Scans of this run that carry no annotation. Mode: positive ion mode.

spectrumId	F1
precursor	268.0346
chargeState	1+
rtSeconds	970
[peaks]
'71.0065': 12 | '73.0474': 100 | '74.0475': 23 | '74.0509': 10 | '91.0578': 87
'92.0577': 16 | '92.0626': 7 | '181.9615': 5 | '221.9988': 11 | '226.0426': 7
'228.0232': 9 | '229.0017': 19 | '230.0008': 27 | '252.0053': 7 | '253.9831': 30
'266.0198': 28 | '268.0360': 30

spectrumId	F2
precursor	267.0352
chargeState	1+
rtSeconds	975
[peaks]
'61.0111': 2 | '73.0474': 100 | '75.0268': 3 | '91.0578': 87 | '114.0735': 5
'209.0116': 3 | '211.0271': 5 | '225.0423': 5 | '227.0220': 9 | '229.0015': 39
'240.9471': 3 | '247.0122': 5 | '248.9909': 3 | '251.0043': 10 | '252.9834': 26
'253.0114': 2 | '265.0193': 20 | '267.0347': 19

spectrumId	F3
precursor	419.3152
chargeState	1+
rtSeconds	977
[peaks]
'57.0706': 48 | '71.0861': 100 | '85.1017': 56 | '149.0232': 94 | '218.0229': 27
'229.1128': 6 | '233.0267': 7 | '275.3393': 6 | '303.9746': 5

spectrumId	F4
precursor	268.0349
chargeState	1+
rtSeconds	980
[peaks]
'71.0051': 11 | '71.0094': 9 | '73.0474': 100 | '74.0464': 34 | '74.0505': 16
'91.0578': 100 | '92.0566': 22 | '114.0725': 6 | '177.8506': 5 | '212.0282': 6
'220.2765': 11 | '226.0421': 12 | '228.0217': 14 | '229.0010': 14 | '230.0009': 30
'248.0132': 7 | '252.0054': 6 | '253.9834': 37 | '266.0211': 29 | '268.0351': 23

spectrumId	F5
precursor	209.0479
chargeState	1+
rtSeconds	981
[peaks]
'52.0451': 19 | '114.8553': 21 | '181.2006': 23 | '209.0476': 100

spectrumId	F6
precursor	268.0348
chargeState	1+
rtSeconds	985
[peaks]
'68.9972': 5 | '71.0056': 11 | '71.0095': 9 | '73.0474': 100 | '74.0466': 18
'74.0507': 12 | '91.0578': 70 | '92.0568': 17 | '212.0276': 7 | '220.2709': 6
'226.0428': 10 | '228.0238': 10 | '228.9998': 12 | '230.0020': 32 | '249.9870': 9
'252.0056': 10 | '253.9829': 30 | '266.0213': 25 | '268.0352': 27

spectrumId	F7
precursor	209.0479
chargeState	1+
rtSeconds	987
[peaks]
'94.1043': 22 | '193.1523': 27 | '207.0332': 31 | '209.0484': 100

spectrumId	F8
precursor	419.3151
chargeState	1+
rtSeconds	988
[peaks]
'57.0705': 56 | '71.0861': 100 | '85.1017': 46 | '101.8644': 6 | '149.0233': 99
'158.0661': 6 | '169.8290': 5 | '176.9577': 6 | '179.8586': 6 | '219.9077': 17

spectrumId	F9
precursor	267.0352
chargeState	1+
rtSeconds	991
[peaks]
'59.0317': 2 | '61.0110': 2 | '73.0473': 100 | '75.0264': 3 | '77.0422': 2
'91.0577': 88 | '114.0737': 4 | '192.9820': 3 | '211.0270': 6 | '223.0277': 3
'225.0427': 7 | '227.0226': 9 | '229.0014': 34 | '240.9464': 3 | '247.0114': 3
'248.9886': 4 | '251.0032': 8 | '252.9831': 25 | '265.0191': 20 | '267.0347': 22

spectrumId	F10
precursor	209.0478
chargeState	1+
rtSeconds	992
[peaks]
'57.9396': 24 | '207.0325': 35 | '209.0475': 100

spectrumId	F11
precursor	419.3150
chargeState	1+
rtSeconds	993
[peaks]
'57.0706': 51 | '71.0861': 100 | '82.8990': 4 | '85.1016': 47 | '96.0873': 4
'149.0234': 89 | '201.9333': 5 | '251.1728': 4 | '303.3219': 7 | '305.3172': 5
'305.6839': 6

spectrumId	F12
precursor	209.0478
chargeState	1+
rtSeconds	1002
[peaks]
'138.8936': 26 | '209.0475': 100

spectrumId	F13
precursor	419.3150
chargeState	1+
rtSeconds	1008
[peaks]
'57.0705': 50 | '71.0861': 100 | '85.1017': 54 | '119.8940': 6 | '149.0232': 79
'189.7694': 5 | '218.0261': 20 | '303.3143': 6 | '303.3473': 7

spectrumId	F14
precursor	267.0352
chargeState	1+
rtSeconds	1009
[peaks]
'61.0112': 2 | '73.0474': 100 | '75.0267': 2 | '91.0578': 100 | '114.0735': 4
'192.9831': 3 | '210.9899': 2 | '211.0272': 5 | '221.0231': 2 | '223.0266': 2
'225.0429': 6 | '227.0220': 13 | '229.0013': 40 | '240.9464': 3 | '247.0122': 8
'248.9899': 4 | '250.9749': 2 | '251.0025': 9 | '251.9759': 3 | '252.9830': 31
'254.9636': 2 | '265.0195': 24 | '265.0507': 2 | '267.0352': 26

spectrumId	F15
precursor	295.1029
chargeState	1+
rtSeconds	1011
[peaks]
'66.9037': 6 | '71.0998': 7 | '73.0472': 26 | '91.0577': 20 | '224.7788': 7
'225.0414': 14 | '233.0205': 7 | '234.1849': 7 | '265.0192': 10 | '266.9990': 40
'281.0513': 21 | '283.0301': 100

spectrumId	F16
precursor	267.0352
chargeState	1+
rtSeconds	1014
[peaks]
'61.0110': 2 | '73.0473': 89 | '91.0577': 100 | '114.0734': 5 | '211.0273': 5
'223.0267': 3 | '225.0424': 7 | '227.0220': 12 | '228.9758': 3 | '229.0011': 39
'240.9466': 3 | '247.0120': 9 | '248.9900': 4 | '251.0028': 8 | '252.9828': 27
'265.0194': 24 | '267.0347': 23

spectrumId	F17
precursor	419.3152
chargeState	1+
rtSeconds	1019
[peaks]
'57.0706': 46 | '71.0861': 100 | '74.9878': 4 | '85.1017': 49 | '149.0233': 92
'169.1772': 4 | '218.0047': 11 | '218.0307': 12 | '303.3227': 5

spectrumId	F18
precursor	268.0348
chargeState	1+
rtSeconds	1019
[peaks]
'71.0057': 13 | '71.0100': 6 | '73.0474': 100 | '74.0468': 20 | '74.0510': 11
'91.0578': 86 | '92.0569': 16 | '92.0622': 8 | '102.9699': 6 | '136.0611': 7
'212.0280': 6 | '228.0219': 8 | '229.0020': 13 | '230.0020': 33 | '249.9908': 10
'252.0065': 10 | '252.9803': 7 | '253.9838': 41 | '266.0217': 25 | '268.0356': 38

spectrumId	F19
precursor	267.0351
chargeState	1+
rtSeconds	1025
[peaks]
'59.0318': 2 | '73.0473': 99 | '75.0266': 3 | '91.0577': 100 | '114.0736': 5
'192.9830': 2 | '209.0117': 2 | '210.9917': 3 | '211.0272': 5 | '223.0268': 2
'225.0427': 7 | '227.0217': 10 | '229.0012': 39 | '240.9465': 3 | '247.0123': 7
'248.9907': 5 | '250.9744': 2 | '251.0045': 8 | '252.9829': 26 | '253.0111': 2
'265.0195': 25 | '267.0349': 24

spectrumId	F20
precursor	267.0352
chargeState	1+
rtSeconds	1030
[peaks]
'61.0111': 2 | '73.0473': 100 | '75.0265': 3 | '91.0578': 87 | '114.0736': 5
'192.9823': 2 | '211.0259': 5 | '225.0421': 6 | '227.0219': 11 | '229.0013': 34
'240.9462': 3 | '247.0131': 5 | '248.9872': 5 | '250.9709': 3 | '251.0045': 8
'252.9830': 25 | '265.0194': 21 | '267.0349': 21

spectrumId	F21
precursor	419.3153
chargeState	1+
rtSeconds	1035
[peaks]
'57.0705': 60 | '71.0861': 100 | '85.1016': 57 | '149.0233': 85 | '153.1408': 4
'218.0134': 14 | '223.7433': 4 | '303.3147': 4

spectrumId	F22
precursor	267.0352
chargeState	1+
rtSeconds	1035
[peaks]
'61.0109': 3 | '73.0474': 100 | '75.0265': 4 | '91.0578': 93 | '114.0735': 4
'192.9823': 3 | '210.9902': 2 | '211.0274': 5 | '223.0272': 2 | '225.0432': 6
'227.0221': 12 | '229.0012': 36 | '240.9472': 3 | '247.0137': 6 | '248.9889': 4
'250.9701': 4 | '251.0044': 9 | '252.9832': 26 | '265.0196': 24 | '267.0350': 22

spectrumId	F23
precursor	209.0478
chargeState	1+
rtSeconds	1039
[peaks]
'111.0669': 26 | '125.0820': 78 | '148.9734': 14 | '207.0325': 32 | '209.0476': 100

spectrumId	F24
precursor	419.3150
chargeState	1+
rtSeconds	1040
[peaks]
'57.0705': 55 | '71.0861': 100 | '85.1016': 52 | '149.0232': 92 | '160.9631': 4
'213.2478': 4 | '357.8369': 4

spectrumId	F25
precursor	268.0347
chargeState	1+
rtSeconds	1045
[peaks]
'59.9315': 3 | '61.0114': 4 | '71.0058': 13 | '73.0473': 100 | '74.0467': 24
'74.0505': 17 | '91.0578': 81 | '92.0575': 15 | '92.0625': 8 | '114.0737': 6
'136.0612': 7 | '218.0179': 7 | '218.0421': 8 | '228.0231': 10 | '229.0013': 18
'230.0013': 35 | '248.0108': 3 | '249.9873': 5 | '251.9674': 5 | '252.0060': 9
'252.9801': 4 | '253.9838': 34 | '266.0199': 25 | '268.0354': 25

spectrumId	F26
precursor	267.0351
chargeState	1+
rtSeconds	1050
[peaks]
'73.0473': 100 | '75.0266': 3 | '91.0577': 87 | '114.0733': 4 | '209.0108': 2
'211.0266': 6 | '223.0263': 2 | '225.0414': 6 | '227.0222': 10 | '229.0012': 36
'240.9470': 3 | '247.0127': 5 | '248.9873': 5 | '250.9698': 3 | '251.0041': 8
'252.9829': 23 | '265.0192': 23 | '267.0348': 19

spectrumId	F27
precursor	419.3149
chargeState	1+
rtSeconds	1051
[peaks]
'57.0705': 59 | '68.9423': 5 | '71.0861': 97 | '85.1017': 52 | '149.0232': 100
'170.8916': 4 | '218.0096': 7 | '218.0343': 10 | '265.1174': 3 | '277.8131': 5
'303.3430': 5 | '417.1530': 4

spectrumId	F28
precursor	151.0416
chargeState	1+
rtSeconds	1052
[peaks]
'75.0441': 49 | '95.0859': 59 | '100.9357': 68 | '109.0648': 45 | '109.1016': 53
'117.8737': 42 | '151.0405': 100

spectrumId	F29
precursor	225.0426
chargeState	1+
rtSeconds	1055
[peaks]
'69.9143': 2 | '72.9234': 3 | '73.0472': 3 | '211.0087': 3 | '225.0423': 100

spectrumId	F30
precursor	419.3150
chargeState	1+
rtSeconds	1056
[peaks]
'57.0705': 46 | '71.0861': 100 | '85.1016': 46 | '136.9172': 3 | '149.0232': 83
'199.8815': 3 | '303.3308': 4 | '327.7839': 3

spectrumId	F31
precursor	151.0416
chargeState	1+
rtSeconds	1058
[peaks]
'73.0471': 80 | '75.0442': 61 | '91.0577': 69 | '93.0547': 73 | '95.0333': 57
'95.0856': 77 | '97.0361': 71 | '100.9355': 100 | '107.0860': 53 | '109.0653': 71
'109.1012': 65 | '151.0414': 97

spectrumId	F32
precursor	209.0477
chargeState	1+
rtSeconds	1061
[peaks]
'73.0475': 26 | '111.0669': 51 | '125.0820': 73 | '192.9814': 30 | '207.0327': 39
'209.0470': 100

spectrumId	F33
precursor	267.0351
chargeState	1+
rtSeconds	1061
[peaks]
'59.0319': 2 | '61.0110': 3 | '73.0473': 100 | '75.0267': 3 | '91.0577': 81
'114.0734': 4 | '192.9819': 2 | '210.9898': 2 | '211.0268': 6 | '225.0417': 5
'227.0221': 11 | '229.0012': 36 | '240.9461': 3 | '247.0125': 5 | '248.9870': 5
'250.9679': 3 | '251.0040': 7 | '252.9830': 25 | '265.0193': 18 | '267.0348': 20

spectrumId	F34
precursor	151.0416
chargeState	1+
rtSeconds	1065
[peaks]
'73.0472': 39 | '75.0442': 38 | '81.0702': 38 | '95.0856': 71 | '100.9358': 71
'109.0650': 54 | '113.9025': 39 | '151.0412': 100

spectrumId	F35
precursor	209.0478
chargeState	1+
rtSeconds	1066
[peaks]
'73.0473': 26 | '91.0578': 19 | '111.0667': 47 | '125.0821': 62 | '167.0554': 29
'192.9800': 27 | '193.0158': 19 | '207.0314': 36 | '209.0473': 100

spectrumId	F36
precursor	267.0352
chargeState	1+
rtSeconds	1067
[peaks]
'73.0473': 100 | '75.0267': 3 | '91.0577': 85 | '114.0733': 4 | '192.9822': 2
'211.0265': 6 | '223.0279': 2 | '225.0425': 7 | '227.0224': 10 | '229.0012': 35
'240.9473': 3 | '247.0124': 6 | '248.9884': 4 | '250.9683': 2 | '251.0049': 9
'252.9831': 25 | '265.0193': 23 | '267.0347': 22

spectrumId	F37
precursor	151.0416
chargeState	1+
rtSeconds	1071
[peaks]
'91.0577': 47 | '95.0858': 78 | '100.9357': 75 | '109.0648': 76 | '132.1653': 36
'151.0415': 100

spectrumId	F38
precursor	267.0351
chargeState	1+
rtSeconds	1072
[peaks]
'61.0110': 2 | '73.0473': 100 | '75.0267': 2 | '91.0577': 88 | '114.0738': 5
'210.9905': 2 | '211.0261': 7 | '223.0264': 3 | '225.0424': 6 | '227.0219': 13
'229.0011': 36 | '240.9464': 3 | '247.0125': 6 | '248.9876': 5 | '250.9704': 2
'251.0045': 8 | '252.9831': 29 | '265.0192': 23 | '267.0347': 23

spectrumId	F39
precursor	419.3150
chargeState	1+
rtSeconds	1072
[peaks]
'57.0705': 48 | '71.0861': 100 | '85.1014': 45 | '149.0232': 79

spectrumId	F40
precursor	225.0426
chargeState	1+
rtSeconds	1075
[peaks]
'91.0576': 5 | '207.0296': 3 | '218.7705': 11 | '225.0422': 100

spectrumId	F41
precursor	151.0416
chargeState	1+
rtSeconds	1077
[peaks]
'73.0472': 50 | '95.0857': 48 | '100.9348': 44 | '109.0650': 42 | '109.1014': 49
'129.8382': 33 | '151.0412': 100

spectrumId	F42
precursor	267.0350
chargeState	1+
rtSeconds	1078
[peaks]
'73.0473': 100 | '75.0267': 3 | '91.0577': 92 | '114.0734': 5 | '209.0114': 2
'210.9908': 2 | '211.0271': 6 | '218.0128': 2 | '223.0272': 2 | '225.0423': 6
'227.0221': 12 | '229.0014': 36 | '240.9465': 3 | '247.0119': 6 | '248.9882': 5
'250.9709': 2 | '251.0043': 8 | '252.9832': 27 | '265.0193': 23 | '267.0349': 23

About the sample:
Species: Synechococcus elongatus
MS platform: Q Exactive HF
Preparation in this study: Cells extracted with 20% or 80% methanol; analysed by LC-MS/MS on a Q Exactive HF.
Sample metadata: genotype: cutA knockout; extract: 20% methanol; strain: PCC 7942
Study: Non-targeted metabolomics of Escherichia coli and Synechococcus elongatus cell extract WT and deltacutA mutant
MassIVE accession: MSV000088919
